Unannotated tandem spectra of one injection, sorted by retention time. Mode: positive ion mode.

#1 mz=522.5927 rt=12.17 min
#1 89.0584	0.156
#2 90.9784	0.105
#3 147.0538	0.120
#4 155.9643	0.110
#5 158.9653	0.147
#6 161.0320	0.103
#7 176.0613	0.097
#8 195.9718	0.112
#9 200.8625	0.110
#10 205.1648	0.097
#11 206.8997	0.132
#12 212.9624	0.116
#13 216.9164	0.215
#14 217.0753	0.101
#15 223.0988	0.107
#16 226.9480	0.097
#17 238.0950	0.112
#18 239.9821	0.105
#19 265.0593	0.101
#20 270.2751	0.158
#21 270.3119	0.118
#22 270.9889	0.105
#23 282.3094	0.121
#24 355.1606	0.101
#25 381.3212	0.178
#26 501.0093	0.097
#27 520.5336	0.103
#28 522.5914	1.000

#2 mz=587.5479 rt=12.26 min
#1 80.9470	0.070
#2 82.9428	0.066
#3 124.0885	0.071
#4 158.9678	0.069
#5 175.0291	0.067
#6 176.0615	0.073
#7 190.0035	0.083
#8 190.9033	0.063
#9 198.8618	0.080
#10 208.8949	0.070
#11 211.1188	0.080
#12 230.9859	0.082
#13 233.0247	0.113
#14 235.0135	0.084
#15 245.0936	0.066
#16 256.8297	0.071
#17 261.1357	0.088
#18 283.2022	0.076
#19 295.8964	0.087
#20 301.0136	0.079
#21 358.3676	0.087
#22 382.7788	0.071
#23 394.9976	0.066
#24 421.1116	0.069
#25 430.3649	0.074
#26 455.1671	0.066
#27 568.3586	0.066
#28 587.5484	1.000

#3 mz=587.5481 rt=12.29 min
#1 80.9471	0.102
#2 87.8842	0.117
#3 132.9870	0.117
#4 133.0879	0.100
#5 140.0780	0.100
#6 148.9353	0.189
#7 158.9622	0.208
#8 163.0082	0.125
#9 163.9995	0.115
#10 175.0289	0.117
#11 176.0244	0.102
#12 193.9917	0.132
#13 200.9358	0.111
#14 216.9213	0.172
#15 224.8644	0.100
#16 245.8315	0.130
#17 246.0278	0.117
#18 304.9851	0.149
#19 314.8704	0.117
#20 352.9053	0.113
#21 397.1453	0.115
#22 410.7529	0.109
#23 451.1633	0.106
#24 457.2003	0.155
#25 459.3451	0.104
#26 460.9569	0.106
#27 558.5056	0.143
#28 587.5440	1.000

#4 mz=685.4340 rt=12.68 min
#1 158.9645	0.085
#2 190.0179	0.078
#3 203.1284	0.045
#4 206.8986	0.046
#5 216.0194	0.039
#6 216.9250	0.040
#7 218.9147	0.057
#8 226.9533	0.089
#9 288.9445	0.040
#10 338.9231	0.044
#11 351.9163	0.039
#12 365.1465	0.039
#13 368.6799	0.042
#14 370.9200	0.048
#15 371.0579	0.039
#16 443.1095	0.039
#17 452.9343	0.039
#18 496.2697	0.068
#19 497.2768	0.054
#20 551.3223	0.053
#21 553.3254	0.064
#22 598.3247	0.045
#23 607.3933	0.040
#24 609.3203	0.042
#25 609.3953	0.058
#26 614.2863	0.049
#27 665.4528	0.049
#28 685.4348	1.000

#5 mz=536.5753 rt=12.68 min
#1 108.1477	0.034
#2 125.0957	0.036
#3 134.0183	0.065
#4 162.0452	0.039
#5 193.9889	0.042
#6 209.0125	0.036
#7 212.0352	0.032
#8 216.9173	0.046
#9 216.9478	0.032
#10 243.9370	0.030
#11 254.2332	0.033
#12 256.9250	0.037
#13 266.8521	0.032
#14 267.2647	0.035
#15 282.2780	0.157
#16 283.1350	0.042
#17 284.2948	0.101
#18 286.3001	0.029
#19 297.8998	0.037
#20 299.3071	0.045
#21 300.9958	0.033
#22 314.2440	0.033
#23 326.3358	0.032
#24 383.8370	0.033
#25 522.2449	0.029
#26 530.4632	0.029
#27 532.9797	0.036
#28 536.5759	1.000

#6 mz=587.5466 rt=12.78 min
#1 80.9472	0.104
#2 90.9766	0.164
#3 105.0039	0.148
#4 131.1641	0.109
#5 135.0029	0.125
#6 136.0698	0.136
#7 158.9728	0.152
#8 162.9957	0.122
#9 174.0442	0.148
#10 176.0694	0.159
#11 190.0217	0.122
#12 191.1038	0.187
#13 200.9538	0.143
#14 216.9207	0.148
#15 233.0307	0.148
#16 241.0398	0.118
#17 248.9834	0.148
#18 266.8491	0.134
#19 270.9826	0.125
#20 277.1397	0.111
#21 295.0898	0.115
#22 326.7779	0.102
#23 332.8792	0.159
#24 353.9295	0.104
#25 383.8529	0.164
#26 459.3369	0.111
#27 544.5522	0.122
#28 587.5479	1.000

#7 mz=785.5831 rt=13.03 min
#1 100.0131	0.065
#2 104.1077	0.086
#3 120.9663	0.063
#4 124.0842	0.092
#5 158.9655	0.103
#6 184.0730	1.000
#7 184.1087	0.066
#8 185.0800	0.123
#9 195.0068	0.066
#10 216.9226	0.075
#11 226.9490	0.105
#12 270.2276	0.063
#13 307.9232	0.059
#14 340.8590	0.059
#15 383.9353	0.063
#16 424.9227	0.069
#17 446.3554	0.072
#18 463.2314	0.061
#19 505.2601	0.070
#20 524.3790	0.074
#21 565.8740	0.089
#22 576.4874	0.063
#23 601.5262	0.065
#24 724.4948	0.061
#25 726.5169	0.059
#26 729.4784	0.061
#27 781.5493	0.061
#28 785.5886	0.075

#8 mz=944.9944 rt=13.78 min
#1 121.8684	0.250
#2 159.0879	0.232
#3 247.1734	0.238
#4 341.0856	0.226
#5 462.2338	0.220
#6 465.3075	0.286
#7 487.2799	0.232
#8 532.2455	0.220
#9 539.3962	0.250
#10 603.8268	0.315
#11 616.7915	0.250
#12 649.2080	0.214
#13 668.6594	0.250
#14 674.1916	0.220
#15 717.8890	0.220
#16 719.6050	0.327
#17 730.5300	0.238
#18 782.5477	0.315
#19 791.5375	0.220
#20 795.5975	0.232
#21 797.9037	0.315
#22 813.9419	0.220
#23 819.0086	0.244
#24 830.7469	0.226
#25 834.2055	0.298
#26 843.8271	0.250
#27 942.6632	0.315
#28 944.9911	1.000

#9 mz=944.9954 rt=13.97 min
#1 151.0166	0.346
#2 297.9476	0.260
#3 421.3923	0.441
#4 454.9075	0.346
#5 469.9413	0.299
#6 559.1725	0.417
#7 568.7509	0.252
#8 611.5594	0.433
#9 633.0758	0.276
#10 652.6667	0.299
#11 667.9192	0.331
#12 696.3275	0.244
#13 704.7194	0.386
#14 716.7441	0.354
#15 719.0450	0.244
#16 725.0222	0.362
#17 777.8721	0.339
#18 779.8915	0.331
#19 782.5753	0.331
#20 788.6205	0.260
#21 791.8113	0.354
#22 796.8088	0.221
#23 802.0809	0.213
#24 803.6299	0.221
#25 861.5836	0.268
#26 887.2712	0.331
#27 935.1038	0.417
#28 944.9908	1.000

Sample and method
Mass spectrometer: maXis
Sample: method: C18 reversed-phase, positive ESI, maXis qTOF; run type: pooled QC
Title: Cross Sectional CF Sputum Samples
Keywords: cystic fibrosis, sputum
MassIVE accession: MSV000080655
